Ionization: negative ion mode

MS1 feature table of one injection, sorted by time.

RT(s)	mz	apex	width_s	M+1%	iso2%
303	178.064	2.8e1	3	-	-
303	172.833	2.1e1	7	-	-
303	524.997	1.3e1	3	-	-
304	672.268	1.3e1	4	-	-
304	151.036	1.4e1	4	-	-
305	723.147	1.5e1	5	-	-
305	125.877	1.2e1	4	-	-
305	102.952	2.2e1	4	-	-
305	753.203	2.1e1	6	-	-
306	207.029	5.4e1	6	-	-
306	429.109	7.1e0	6	-	-
306	447.167	1.8e1	5	-	-
306	163.043	1.7e1	4	-	-
306	417.153	1.3e1	4	-	-
307	119.050	3.2e1	5	-	-
307	102.947	2.2e1	12	-	-
307	118.992	1.0e1	6	-	-
307	532.085	3.3e1	5	-	-
307	163.035	1.6e1	3	-	-
307	427.206	1.4e1	4	-	-
308	122.060	9.1e0	5	-	-
308	190.927	6.1e0	7	-	-
308	763.322	5.1e0	5	-	-
308	482.959	4.1e0	5	-	-
308	176.832	4.1e0	3	-	-
308	402.120	1.1e1	4	-	-
310	870.297	4.1e0	3	-	-
311	439.159	4.9e1	5	-	-
311	136.870	9.1e0	7	-	-
312	235.094	5.5e1	5	-	-
312	341.106	2.7e1	3	-	-
312	222.060	1.6e1	5	-	-
312	766.049	7.1e0	4	-	-
312	178.065	7.1e0	4	-	-
312	149.021	6.1e0	3	-	-
312	445.119	1.7e1	5	-	-
312	622.044	8.1e0	4	-	-
313	353.101	4.8e1	5	-	-
313	635.133	7.1e0	4	-	-
313	170.833	2.7e1	7	-	-
313	428.109	1.3e1	4	-	-
313	183.012	1.2e1	9	-	-
313	145.930	9.1e0	5	-	-
313	797.308	5.1e0	4	-	-
314	514.114	1.1e1	4	-	-
314	662.250	6.1e0	5	-	-
314	160.843	1.3e1	3	-	-
314	134.871	1.2e1	5	-	-
314	611.140	9.1e0	3	-	-
315	223.060	5.4e1	8	-	-
315	775.248	1.9e1	3	-	-
315	115.003	1.7e1	4	-	-
315	103.921	1.5e1	7	-	-
315	162.843	8.1e0	5	-	-
315	121.029	3.9e1	4	-	-
315	168.840	1.6e1	9	-	-
315	119.050	6.1e0	4	-	-
316	809.297	6.3e0	5	-	-
316	561.003	4.8e1	3	-	-
316	679.133	2.6e1	3	-	-
316	207.029	1.2e1	7	-	-
316	174.869	6.1e0	4	-	-
317	599.064	6.1e0	5	-	-
317	541.189	4.1e0	4	-	-
317	562.995	1.1e1	2	-	-
317	152.896	6.1e0	6	-	-
318	561.011	2.7e1	3	-	-
318	168.833	1.6e1	4	-	-
318	795.293	6.1e0	5	-	-
318	577.008	2.7e1	3	-	-
318	445.113	1.2e1	5	-	-
319	517.136	1.1e1	4	-	-
319	739.053	6.1e0	4	-	-
319	419.133	4.7e1	5	-	-
319	123.902	5.1e0	6	-	-
320	170.836	2.5e1	4	-	-
320	428.107	1.0e1	4	-	-
320	235.097	4.4e1	4	-	-
320	678.128	3.3e1	4	-	-
320	745.311	2.9e1	4	-	-
320	535.314	1.6e1	5	-	-
320	173.870	1.0e1	5	-	-
320	415.205	6.1e0	2	-	-
321	540.201	7.1e0	5	-	-
321	127.870	6.1e0	3	-	-
321	558.216	2.7e1	6	-	-
321	353.088	7.1e0	5	-	-
321	813.272	5.1e0	4	-	-
321	743.299	4.1e0	2	-	-
321	998.303	4.1e0	5	-	-
322	759.249	2.2e1	4	-	-
322	819.264	6.1e0	6	-	-
322	578.165	5.1e0	5	-	-
322	427.100	3.0e1	6	-	-
322	582.071	1.6e1	4	-	-
323	731.048	2.0e1	5	-	-
323	103.917	1.3e1	5	-	-
323	178.976	9.1e0	4	-	-
323	179.108	1.9e1	4	-	-
323	761.242	1.5e1	4	-	-
324	183.013	1.7e1	4	-	-
324	757.241	2.0e1	4	-	-
324	579.307	5.2e0	6	-	-
325	678.139	4.1e1	6	-	-
325	100.932	9.1e0	4	-	-
325	729.035	1.0e1	3	-	-
326	692.101	3.7e1	5	-	-
326	695.096	2.0e1	5	-	-
326	728.062	1.8e1	6	-	-
326	808.003	1.3e1	5	-	-
326	474.041	1.2e1	3	-	-
326	409.196	7.3e0	4	-	-
326	693.085	3.5e1	5	-	-
326	573.149	2.7e1	3	-	-
326	733.110	1.4e1	3	-	-
327	726.050	2.1e1	4	-	-
327	183.017	1.4e1	3	-	-
327	718.031	6.2e0	7	-	-
327	594.166	2.2e1	6	-	-
327	681.363	1.9e1	6	-	-
327	168.838	1.5e1	6	-	-
327	708.098	1.3e1	6	-	-
327	606.154	5.1e0	4	-	-
328	740.101	4.1e0	3	-	-
328	478.094	7.1e0	6	-	-
329	127.875	1.0e1	4	-	-
329	838.340	5.1e0	4	-	-
330	118.990	8.1e0	4	-	-
330	561.315	4.1e0	4	-	-
331	168.834	1.6e1	9	-	-
331	146.937	1.6e1	12	-	-
331	871.269	3.0e0	4	-	-
332	535.320	1.5e1	5	-	-
332	183.010	1.1e1	6	-	-
332	122.894	7.1e0	5	-	-
332	178.975	7.1e0	6	-	-
332	115.003	4.4e0	8	-	-
332	172.834	1.6e1	6	-	-
332	117.928	8.9e0	3	-	-
333	427.102	1.4e1	5	-	-
333	502.175	4.1e0	5	-	-
333	115.007	4.1e0	5	-	-
333	789.246	3.0e0	3	-	-
334	757.227	2.6e1	5	-	-
334	222.053	7.1e0	5	-	-
334	699.273	5.1e0	6	-	-
334	451.066	1.6e1	3	-	-
334	731.035	1.1e1	4	-	-
334	206.976	1.1e1	4	-	-
334	160.842	9.1e0	3	-	-
334	634.053	5.1e0	4	-	-
335	677.130	4.6e1	9	-	-
335	535.310	1.8e1	5	-	-
335	125.873	1.7e1	7	-	-
335	855.318	7.1e0	6	-	-
335	681.365	1.3e1	4	-	-
335	469.775	5.1e0	5	-	-
336	758.247	1.3e1	7	-	-
336	178.980	6.1e0	3	-	-
336	197.803	5.1e0	8	-	-
336	223.057	2.0e1	5	-	-
336	161.044	6.1e0	5	-	-
336	141.872	5.1e0	5	-	-
337	795.295	5.1e0	5	-	-
338	523.346	2.3e1	5	-	-
338	125.877	1.4e1	3	-	-
338	127.876	1.4e1	5	-	-
338	133.012	1.2e1	6	-	-
338	775.244	8.1e0	5	-	-
338	172.829	2.1e1	6	-	-
338	118.992	6.1e0	5	-	-
338	693.136	5.1e0	4	-	-
339	441.092	9.1e0	5	-	-
339	190.936	6.1e0	5	-	-
339	114.931	5.1e0	5	-	-
339	387.164	2.5e1	3	-	-
339	181.124	1.9e1	5	-	-
340	116.927	5.4e1	3	-	-
340	225.115	3.7e1	5	-	-
340	102.948	2.3e1	9	-	-
340	170.833	2.2e1	10	-	-
340	134.985	9.1e0	8	-	-
341	170.828	2.1e1	5	-	-
341	168.839	1.3e1	7	-	-
341	577.138	1.0e1	3	-	-
341	162.841	9.1e0	7	-	-
341	101.939	7.1e0	7	-	-
341	132.874	5.6e0	7	-	-
341	125.873	2.2e1	4	-	-
342	146.940	1.5e1	6	-	-
342	118.999	5.1e0	4	-	-
343	775.310	1.6e1	3	-	-
343	127.868	1.1e1	4	-	-
343	134.898	7.2e0	3	-	-
343	521.336	2.7e1	8	-	-
343	587.154	2.4e1	4	-	-
343	640.072	1.6e1	4	-	-
343	133.018	1.2e1	7	-	-
343	718.050	1.2e1	4	-	-
343	100.931	1.1e1	8	-	-
